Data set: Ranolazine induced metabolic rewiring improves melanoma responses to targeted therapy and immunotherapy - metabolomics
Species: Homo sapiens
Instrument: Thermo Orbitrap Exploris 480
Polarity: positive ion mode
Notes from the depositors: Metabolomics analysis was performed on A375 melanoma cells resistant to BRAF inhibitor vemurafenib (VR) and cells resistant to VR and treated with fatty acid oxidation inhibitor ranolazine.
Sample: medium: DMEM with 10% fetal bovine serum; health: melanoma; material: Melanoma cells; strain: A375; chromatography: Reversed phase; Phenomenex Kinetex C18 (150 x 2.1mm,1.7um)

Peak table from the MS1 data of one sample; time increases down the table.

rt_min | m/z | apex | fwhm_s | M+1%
3.74 | 75.270 | 4.6e4 | 2 | -
3.74 | 167.093 | 1.6e5 | 8 | -
3.74 | 598.382 | 9.8e4 | 3 | 26
3.74 | 687.348 | 4.3e4 | 3 | -
3.74 | 98.071 | 3.0e5 | 1 | -
3.74 | 136.087 | 3.0e5 | 4 | -
3.74 | 149.023 | 2.8e5 | 4 | -
3.74 | 96.068 | 2.7e5 | 3 | -
3.74 | 149.082 | 2.3e5 | 4 | -
3.74 | 114.074 | 2.1e5 | 1 | -
3.74 | 82.053 | 1.6e5 | 3 | -
3.74 | 110.522 | 4.4e4 | 2 | -
3.75 | 82.048 | 1.6e5 | 7 | -
3.75 | 90.977 | 4.9e5 | 1 | -
3.75 | 279.159 | 8.3e4 | 4 | -
3.76 | 111.092 | 9.0e5 | 1 | -
3.76 | 97.076 | 7.9e5 | 2 | -
3.76 | 110.071 | 7.8e5 | 1 | -
3.76 | 123.079 | 7.6e5 | 2 | -
3.76 | 163.098 | 6.9e5 | 3 | -
3.76 | 153.113 | 6.6e5 | 1 | -
3.76 | 803.543 | 6.3e5 | 3 | -
3.76 | 112.087 | 6.1e5 | 1 | -
3.76 | 165.113 | 4.6e5 | 2 | -
3.76 | 122.071 | 3.6e5 | 4 | -
3.76 | 155.129 | 3.5e5 | 1 | -
3.76 | 151.098 | 3.3e5 | 1 | -
3.76 | 99.092 | 3.2e5 | 1 | -
3.76 | 167.129 | 3.1e5 | 1 | -
3.76 | 138.103 | 3.0e5 | 2 | -
3.76 | 166.097 | 2.7e5 | 1 | -
3.76 | 70.065 | 2.7e5 | 2 | -
3.76 | 131.082 | 2.4e5 | 1 | -
3.76 | 161.082 | 2.4e5 | 3 | -
3.76 | 169.145 | 2.4e5 | 1 | -
3.76 | 152.118 | 2.3e5 | 1 | -
3.76 | 101.035 | 2.3e5 | 2 | -
3.76 | 125.071 | 2.1e5 | 3 | -
3.76 | 88.076 | 1.8e5 | 9 | -
3.76 | 125.107 | 1.8e5 | 1 | -
3.76 | 194.140 | 1.8e5 | 1 | -
3.76 | 86.080 | 1.7e5 | 4 | -
3.76 | 101.108 | 1.7e5 | 1 | -
3.76 | 154.134 | 1.7e5 | 1 | -
3.76 | 129.066 | 1.7e5 | 1 | -
3.76 | 109.076 | 1.7e5 | 2 | -
3.76 | 114.103 | 1.6e5 | 1 | -
3.76 | 150.103 | 1.5e5 | 1 | -
3.76 | 181.145 | 1.4e5 | 2 | -
3.76 | 72.081 | 1.4e5 | 4 | -
3.76 | 175.098 | 1.3e5 | 2 | -
3.76 | 120.056 | 1.3e5 | 2 | -
3.76 | 665.417 | 1.3e5 | 2 | 55
3.76 | 179.129 | 1.2e5 | 2 | -
3.76 | 160.074 | 1.2e5 | 5 | -
3.76 | 180.124 | 1.1e5 | 2 | -
3.76 | 192.124 | 1.1e5 | 2 | -
3.76 | 178.109 | 1.0e5 | 1 | -
3.76 | 190.109 | 1.0e5 | 1 | -
3.76 | 206.140 | 1.0e5 | 3 | -
3.76 | 196.156 | 9.8e4 | 3 | -
3.76 | 152.082 | 9.3e4 | 4 | -
3.76 | 174.090 | 9.2e4 | 2 | -
3.76 | 142.097 | 8.0e4 | 1 | -
3.76 | 154.097 | 7.8e4 | 7 | -
3.76 | 184.986 | 7.8e4 | 25 | -
3.76 | 208.156 | 7.7e4 | 2 | -
3.76 | 166.134 | 7.5e4 | 2 | -
3.76 | 171.160 | 7.2e4 | 2 | -
3.76 | 164.118 | 6.4e4 | 1 | -
3.76 | 709.443 | 6.3e4 | 1 | -
3.76 | 188.958 | 6.3e4 | 2 | -
3.76 | 193.145 | 5.4e4 | 2 | -
3.76 | 99.512 | 5.0e4 | 2 | -
3.76 | 183.160 | 4.8e4 | 2 | -
3.76 | 127.123 | 4.8e4 | 3 | -
3.76 | 175.131 | 4.4e4 | 2 | -
3.77 | 299.110 | 8.4e5 | 9 | 16
3.77 | 141.102 | 2.7e5 | 2 | -
3.77 | 127.087 | 2.1e5 | 2 | -
3.77 | 229.137 | 1.4e5 | 2 | -
3.77 | 481.254 | 9.1e4 | 2 | -
3.77 | 728.457 | 7.8e4 | 2 | -
3.77 | 136.062 | 4.6e4 | 2 | -
3.77 | 655.432 | 3.1e5 | 1 | 50
3.77 | 243.942 | 2.5e5 | 1 | -
3.77 | 454.293 | 2.4e5 | 3 | -
3.77 | 194.115 | 2.2e5 | 2 | -
3.77 | 679.432 | 1.9e5 | 3 | 25
3.77 | 68.818 | 1.9e5 | 4 | -
3.77 | 772.525 | 1.7e5 | 2 | 52
3.77 | 448.290 | 1.6e5 | 1 | -
3.77 | 436.342 | 1.6e5 | 1 | -
3.77 | 107.967 | 1.5e5 | 1 | -
3.77 | 229.141 | 1.3e5 | 2 | -
3.77 | 383.204 | 1.1e5 | 2 | -
3.77 | 184.133 | 9.7e4 | 2 | -
3.77 | 785.085 | 9.1e4 | 2 | -
3.77 | 812.519 | 8.9e4 | 2 | -
3.77 | 320.256 | 8.9e4 | 1 | -
3.77 | 105.042 | 8.8e4 | 2 | -
3.77 | 764.522 | 8.6e4 | 3 | 49
3.77 | 788.520 | 8.4e4 | 1 | -
3.77 | 770.061 | 7.8e4 | 2 | -
3.77 | 116.107 | 6.4e4 | 2 | -
3.77 | 312.363 | 6.3e4 | 3 | -
3.77 | 258.146 | 6.2e4 | 1 | -
3.77 | 71.382 | 5.8e4 | 1 | -
3.77 | 670.468 | 4.4e4 | 2 | -
3.78 | 498.901 | 8.6e5 | 1 | 9
3.78 | 393.298 | 7.6e5 | 2 | 24
3.78 | 112.112 | 6.6e5 | 2 | -
3.78 | 216.923 | 6.6e5 | 1 | -
3.78 | 566.889 | 6.5e5 | 1 | -
3.78 | 768.554 | 6.0e5 | 4 | 62
3.78 | 115.123 | 5.6e5 | 2 | -
3.78 | 804.550 | 5.5e5 | 3 | 51
3.78 | 850.555 | 5.3e5 | 2 | 44
3.78 | 634.876 | 4.7e5 | 1 | -
3.78 | 795.574 | 3.6e5 | 2 | 52
3.78 | 766.537 | 3.6e5 | 2 | 58
3.78 | 420.885 | 3.5e5 | 1 | -
3.78 | 116.144 | 3.4e5 | 2 | -
3.78 | 702.864 | 3.1e5 | 1 | -
3.78 | 217.105 | 2.7e5 | 3 | -
3.78 | 790.537 | 2.6e5 | 2 | 55
3.78 | 792.554 | 2.4e5 | 5 | -
3.78 | 488.872 | 2.4e5 | 1 | -
3.78 | 352.898 | 2.4e5 | 1 | -
3.78 | 194.118 | 2.4e5 | 2 | -
3.78 | 158.154 | 2.3e5 | 2 | -
3.78 | 752.559 | 2.2e5 | 6 | 46
3.78 | 213.142 | 2.2e5 | 2 | -
3.78 | 740.521 | 2.0e5 | 2 | 49
3.78 | 770.851 | 2.0e5 | 1 | -
3.78 | 793.559 | 2.0e5 | 2 | 52
3.78 | 751.547 | 2.0e5 | 3 | -
3.78 | 218.920 | 1.9e5 | 1 | -
3.78 | 726.505 | 1.8e5 | 2 | 50
3.78 | 876.571 | 1.7e5 | 2 | -
3.78 | 877.574 | 1.6e5 | 2 | -
3.78 | 610.184 | 1.5e5 | 2 | 50
3.78 | 854.567 | 1.4e5 | 2 | 64
3.78 | 289.177 | 1.4e5 | 1 | -
3.78 | 284.910 | 1.4e5 | 1 | -
3.78 | 70.593 | 1.3e5 | 1 | -
3.78 | 918.542 | 1.2e5 | 2 | 71
3.78 | 342.264 | 1.1e5 | 1 | -
3.78 | 802.537 | 1.1e5 | 2 | -
3.78 | 422.882 | 1.0e5 | 1 | -
3.78 | 537.166 | 9.8e4 | 2 | -
3.78 | 768.588 | 9.7e4 | 2 | -
3.78 | 816.552 | 9.6e4 | 2 | 48
3.78 | 172.094 | 9.5e4 | 1 | -
3.78 | 797.588 | 8.6e4 | 2 | -
3.78 | 944.558 | 8.6e4 | 2 | -
3.78 | 365.194 | 8.4e4 | 1 | -
3.78 | 814.536 | 8.4e4 | 1 | -
3.78 | 173.078 | 8.2e4 | 2 | -
3.78 | 180.099 | 7.9e4 | 2 | -
3.78 | 245.100 | 7.7e4 | 3 | -
3.78 | 738.544 | 7.5e4 | 2 | -
3.78 | 768.045 | 7.3e4 | 1 | -
3.78 | 746.510 | 6.8e4 | 2 | -
3.78 | 132.102 | 6.6e4 | 2 | -
3.78 | 824.537 | 6.5e4 | 1 | -
3.78 | 166.107 | 6.3e4 | 1 | -
3.78 | 122.081 | 5.9e4 | 1 | -
3.78 | 738.506 | 5.5e4 | 2 | -
3.78 | 136.112 | 5.4e4 | 3 | -
3.78 | 858.599 | 5.4e4 | 2 | -
3.78 | 781.053 | 5.2e4 | 1 | -
3.78 | 242.925 | 5.2e5 | 2 | -
3.78 | 441.189 | 3.4e5 | 2 | -
3.78 | 752.521 | 3.4e5 | 2 | 49
3.78 | 121.966 | 3.3e5 | 2 | -
3.78 | 830.568 | 3.1e5 | 2 | 48
3.78 | 778.537 | 2.8e5 | 2 | 47
3.78 | 130.159 | 2.6e5 | 1 | -
3.78 | 828.552 | 2.6e5 | 2 | 40
3.78 | 378.900 | 2.5e5 | 1 | -
3.78 | 188.024 | 2.5e5 | 1 | -
3.78 | 122.097 | 2.4e5 | 2 | -
3.78 | 150.128 | 2.3e5 | 2 | -
3.78 | 114.091 | 2.2e5 | 1 | -
3.78 | 103.955 | 2.0e5 | 2 | -
3.78 | 446.888 | 2.0e5 | 1 | -
3.78 | 330.204 | 2.0e5 | 1 | -
3.78 | 771.575 | 1.7e5 | 2 | 55
3.78 | 248.164 | 1.7e5 | 1 | -
3.78 | 194.154 | 1.5e5 | 2 | -
3.78 | 725.557 | 1.5e5 | 2 | 51
3.78 | 310.913 | 1.5e5 | 1 | -
3.78 | 105.954 | 1.4e5 | 2 | -
3.78 | 740.557 | 1.3e5 | 2 | -
3.78 | 176.143 | 1.3e5 | 2 | -
3.78 | 766.572 | 1.3e5 | 2 | 62
3.78 | 86.097 | 1.1e5 | 2 | -
3.78 | 189.113 | 1.1e5 | 1 | -
3.78 | 178.123 | 1.0e5 | 1 | -
3.78 | 816.588 | 9.8e4 | 2 | -
3.78 | 257.168 | 9.2e4 | 2 | -
3.78 | 186.009 | 9.1e4 | 1 | -
3.78 | 199.180 | 8.7e4 | 3 | -
3.78 | 164.143 | 7.6e4 | 1 | -
3.78 | 116.071 | 6.4e4 | 3 | -
3.78 | 114.128 | 4.9e4 | 2 | -
3.79 | 156.042 | 7.2e5 | 1 | -
3.79 | 798.541 | 4.0e5 | 2 | 39
3.79 | 200.972 | 2.6e5 | 4 | -
3.79 | 783.069 | 2.4e5 | 2 | -
3.79 | 833.589 | 2.1e5 | 3 | 52
3.79 | 794.606 | 1.8e5 | 2 | 66
3.79 | 772.583 | 1.5e5 | 2 | -
3.79 | 212.201 | 1.5e5 | 2 | -
3.79 | 84.621 | 1.4e5 | 2 | -
3.79 | 742.539 | 1.4e5 | 3 | -
3.79 | 371.316 | 1.3e5 | 3 | -
3.79 | 315.084 | 1.3e5 | 2 | -
3.79 | 87.401 | 1.2e5 | 2 | -
3.79 | 221.994 | 1.1e5 | 1 | -
3.79 | 732.545 | 1.1e5 | 1 | -
3.79 | 777.562 | 7.1e4 | 1 | -
3.79 | 723.542 | 6.7e4 | 2 | -
3.79 | 145.979 | 6.5e4 | 2 | -
3.79 | 820.583 | 6.5e4 | 2 | -
3.79 | 692.559 | 6.2e4 | 2 | -
3.79 | 175.090 | 5.3e4 | 3 | -
3.79 | 820.622 | 5.2e4 | 1 | -
3.79 | 226.217 | 3.9e5 | 2 | -
3.79 | 224.989 | 2.4e5 | 4 | -
3.79 | 794.570 | 2.4e5 | 4 | -
3.79 | 182.962 | 1.9e5 | 2 | -
3.79 | 79.042 | 8.5e4 | 2 | -
3.79 | 195.123 | 7.0e4 | 1 | -
3.79 | 170.118 | 6.8e4 | 2 | -
3.79 | 354.932 | 1.9e5 | 3 | -
3.79 | 482.275 | 1.6e5 | 1 | -
3.79 | 812.617 | 1.6e5 | 2 | -
3.79 | 769.593 | 5.5e4 | 3 | -
3.80 | 730.539 | 9.0e5 | 4 | -
3.80 | 703.575 | 7.1e5 | 4 | 41
3.80 | 744.555 | 6.5e5 | 5 | 57
3.80 | 806.570 | 6.2e5 | 3 | 58
3.80 | 718.539 | 4.7e5 | 3 | 45
3.80 | 774.601 | 4.3e5 | 4 | 46
3.80 | 788.607 | 3.8e5 | 4 | -
3.80 | 84.510 | 3.7e5 | 3 | -
3.80 | 832.585 | 3.6e5 | 3 | -
3.80 | 780.554 | 2.8e5 | 3 | -
3.80 | 230.140 | 2.8e5 | 4 | -
3.80 | 701.560 | 2.6e5 | 4 | -
3.80 | 744.589 | 2.5e5 | 4 | 62
3.80 | 76.039 | 1.5e5 | 2 | -
3.80 | 502.293 | 1.2e5 | 2 | -
3.80 | 330.163 | 1.1e5 | 2 | -
3.80 | 274.274 | 9.2e4 | 1 | -
3.80 | 343.286 | 4.9e5 | 2 | -
3.80 | 704.523 | 4.7e5 | 4 | 51
3.80 | 750.544 | 4.1e5 | 4 | -
3.80 | 746.606 | 2.2e5 | 3 | -
3.81 | 108.023 | 6.1e5 | 2 | -
3.81 | 178.991 | 4.2e5 | 4 | -
3.81 | 131.022 | 4.1e5 | 2 | -
3.81 | 133.032 | 3.7e5 | 2 | -
3.81 | 386.750 | 2.9e5 | 3 | -
3.81 | 131.034 | 2.9e5 | 2 | -
3.81 | 810.600 | 2.2e5 | 3 | -
3.81 | 336.278 | 2.1e5 | 2 | -
3.81 | 129.524 | 1.6e5 | 2 | -
3.81 | 428.269 | 7.9e5 | 3 | 70
3.81 | 431.756 | 7.3e5 | 2 | 51
3.81 | 379.725 | 6.5e5 | 3 | -
3.81 | 402.735 | 5.7e5 | 2 | -
3.81 | 414.764 | 5.4e5 | 1 | -
3.81 | 386.732 | 5.3e5 | 2 | 45
3.81 | 112.967 | 5.3e5 | 2 | -
3.81 | 153.993 | 5.1e5 | 2 | -
3.81 | 96.515 | 5.0e5 | 3 | -
3.81 | 443.756 | 4.9e5 | 2 | -
3.81 | 131.023 | 4.8e5 | 1 | -
3.81 | 175.492 | 4.5e5 | 2 | -
3.81 | 406.758 | 4.4e5 | 2 | 75
3.81 | 183.982 | 4.4e5 | 2 | -
3.81 | 143.981 | 3.6e5 | 3 | -
3.81 | 264.132 | 3.4e5 | 3 | -
3.81 | 69.994 | 3.0e5 | 3 | -
3.81 | 332.911 | 2.9e5 | 3 | -
3.81 | 128.951 | 2.8e5 | 3 | -
3.81 | 478.329 | 2.5e5 | 3 | -
3.81 | 718.575 | 2.4e5 | 4 | -
3.81 | 119.514 | 2.3e5 | 2 | -
3.81 | 417.740 | 2.3e5 | 2 | -
3.81 | 206.018 | 2.0e5 | 3 | -
3.81 | 401.727 | 2.0e5 | 2 | -
3.81 | 101.010 | 1.5e5 | 2 | -
3.81 | 416.750 | 1.5e5 | 2 | -
3.82 | 392.732 | 9.0e5 | 3 | 55
3.82 | 411.740 | 8.8e5 | 2 | 57
3.82 | 241.204 | 8.3e5 | 2 | -
3.82 | 137.988 | 8.0e5 | 2 | -
3.82 | 122.964 | 6.7e5 | 2 | -
3.82 | 405.740 | 6.5e5 | 2 | 75
3.82 | 119.029 | 6.2e5 | 3 | -
3.82 | 169.006 | 6.0e5 | 2 | -
3.82 | 84.081 | 5.8e5 | 7 | -
3.82 | 119.528 | 5.8e5 | 3 | -
3.82 | 161.995 | 5.6e5 | 2 | -
3.82 | 493.729 | 5.3e5 | 2 | 67
3.82 | 125.536 | 5.1e5 | 3 | -
3.82 | 246.862 | 5.0e5 | 2 | -
3.82 | 167.986 | 4.9e5 | 2 | -
3.82 | 286.892 | 4.7e5 | 1 | -
3.82 | 117.530 | 4.7e5 | 3 | -
3.82 | 83.038 | 4.6e5 | 4 | -
3.82 | 400.766 | 4.6e5 | 2 | -
3.82 | 359.819 | 4.1e5 | 2 | -
3.82 | 184.001 | 3.6e5 | 4 | -
3.82 | 392.756 | 3.6e5 | 2 | -
3.82 | 254.645 | 3.4e5 | 2 | -
3.82 | 67.996 | 3.4e5 | 2 | -
3.82 | 433.772 | 3.3e5 | 2 | -
3.82 | 113.518 | 3.1e5 | 3 | -
3.82 | 213.946 | 3.0e5 | 2 | -
3.82 | 197.001 | 3.0e5 | 2 | -
3.82 | 72.937 | 2.9e5 | 2 | -
3.82 | 419.766 | 2.9e5 | 2 | -
3.82 | 120.026 | 2.8e5 | 2 | -
3.82 | 456.168 | 2.8e5 | 4 | -
3.82 | 208.015 | 2.7e5 | 2 | -
3.82 | 418.242 | 2.7e5 | 2 | -
3.82 | 165.983 | 2.2e5 | 4 | -
3.82 | 291.885 | 2.2e5 | 2 | -
3.82 | 860.510 | 2.0e5 | 2 | -
3.82 | 92.005 | 2.0e5 | 4 | -
3.82 | 164.991 | 1.9e5 | 1 | -
3.82 | 678.507 | 1.9e5 | 4 | -
3.82 | 352.291 | 1.8e5 | 2 | -
3.82 | 106.021 | 1.7e5 | 3 | -
3.82 | 87.510 | 1.4e5 | 2 | -
3.82 | 206.014 | 1.4e5 | 2 | -
3.82 | 91.009 | 7.5e5 | 3 | -
3.82 | 289.889 | 7.0e5 | 2 | -
3.82 | 226.012 | 6.5e5 | 3 | -
3.82 | 188.979 | 6.3e5 | 3 | -
3.82 | 140.962 | 6.2e5 | 2 | -
3.82 | 139.041 | 5.6e5 | 3 | -
3.82 | 142.991 | 5.0e5 | 2 | -
3.82 | 87.004 | 4.9e5 | 3 | -
3.82 | 424.748 | 4.5e5 | 2 | -
3.82 | 731.542 | 4.4e5 | 4 | -
3.82 | 327.919 | 4.3e5 | 2 | -
3.82 | 155.987 | 4.0e5 | 3 | -
3.82 | 268.661 | 3.6e5 | 2 | -
3.82 | 423.740 | 3.3e5 | 2 | -
3.82 | 228.008 | 3.2e5 | 2 | -
3.82 | 290.887 | 3.2e5 | 2 | -
3.82 | 196.994 | 3.1e5 | 2 | -
3.82 | 119.025 | 3.1e5 | 3 | -
3.82 | 504.345 | 3.1e5 | 3 | -
3.82 | 412.777 | 3.1e5 | 4 | -
3.82 | 488.227 | 3.0e5 | 2 | -
3.82 | 331.914 | 2.8e5 | 2 | -
3.82 | 114.526 | 2.7e5 | 3 | -
3.82 | 403.743 | 2.6e5 | 2 | -
3.82 | 249.593 | 2.5e5 | 4 | -
3.82 | 441.277 | 2.5e5 | 2 | -
3.82 | 118.028 | 2.4e5 | 3 | -
3.82 | 433.819 | 2.4e5 | 2 | -
3.82 | 313.929 | 2.3e5 | 2 | -
3.82 | 404.732 | 2.3e5 | 1 | -
3.82 | 222.032 | 2.3e5 | 2 | -
3.82 | 494.324 | 1.9e5 | 2 | -
3.82 | 675.544 | 1.9e5 | 5 | -
3.82 | 427.772 | 1.9e5 | 2 | -
3.82 | 329.270 | 1.9e5 | 3 | -
3.82 | 410.733 | 1.8e5 | 2 | -
3.82 | 391.781 | 1.8e5 | 3 | -
3.82 | 689.560 | 1.7e5 | 5 | -
3.82 | 128.019 | 1.5e5 | 4 | -
3.82 | 516.686 | 1.3e5 | 2 | -
3.82 | 70.991 | 1.2e5 | 3 | -
3.83 | 326.920 | 8.5e5 | 2 | -
3.83 | 97.969 | 8.2e5 | 2 | -
3.83 | 132.035 | 8.0e5 | 2 | -
3.83 | 100.011 | 8.0e5 | 5 | -
3.83 | 117.028 | 7.7e5 | 3 | -
3.83 | 234.132 | 7.5e5 | 4 | 39
3.83 | 98.015 | 6.5e5 | 3 | -
3.83 | 129.536 | 5.6e5 | 3 | -
3.83 | 203.022 | 5.5e5 | 2 | -
3.83 | 131.023 | 5.0e5 | 1 | -
3.83 | 127.979 | 4.5e5 | 2 | -
3.83 | 101.509 | 4.3e5 | 3 | -
3.83 | 107.020 | 3.8e5 | 3 | -
3.83 | 133.530 | 3.4e5 | 4 | -
3.83 | 133.033 | 3.1e5 | 3 | -
3.83 | 78.999 | 2.7e5 | 2 | -
3.83 | 444.257 | 2.6e5 | 4 | -
3.83 | 96.961 | 2.2e5 | 3 | -
